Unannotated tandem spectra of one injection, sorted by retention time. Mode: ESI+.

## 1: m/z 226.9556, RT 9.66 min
(119.0840) 321
(121.0118) 32
(158.9659) 1000

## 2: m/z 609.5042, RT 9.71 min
(220.8646) 427
(226.9518) 418
(283.2660) 336
(301.2080) 318
(319.2990) 391
(556.8646) 318
(576.3687) 336
(589.4055) 809
(590.0767) 427
(590.4055) 800
(590.7537) 563
(605.4973) 309
(607.4775) 309
(609.5092) 1000

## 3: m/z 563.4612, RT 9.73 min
(154.8855) 186
(226.9502) 502
(265.2554) 219
(282.2788) 148
(294.9426) 409
(318.2473) 186
(362.9266) 1000
(366.3945) 148
(430.9147) 890
(431.9042) 165
(498.8988) 249
(553.6101) 148
(560.3835) 160
(563.4579) 802

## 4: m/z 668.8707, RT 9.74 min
(136.0607) 397
(158.9593) 554
(226.9499) 744
(362.9168) 653
(414.2819) 529
(430.9067) 1000
(463.3043) 438
(566.8837) 785
(603.4927) 471
(606.4333) 388
(634.8677) 421
(641.8373) 446
(647.0515) 397
(651.4432) 455

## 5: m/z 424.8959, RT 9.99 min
(99.0372) 306
(133.1074) 266
(216.8600) 191
(219.1698) 185
(220.9333) 468
(226.9420) 185
(232.0532) 179
(244.8838) 197
(278.9344) 225
(288.9201) 1000
(289.9289) 387
(295.2034) 191
(313.2074) 231
(335.1387) 197

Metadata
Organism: Homo sapiens
Instrument: maXis
Preparation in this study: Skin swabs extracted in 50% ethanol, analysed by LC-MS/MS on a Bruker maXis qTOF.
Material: facial skin swab
Time: day 10
Title: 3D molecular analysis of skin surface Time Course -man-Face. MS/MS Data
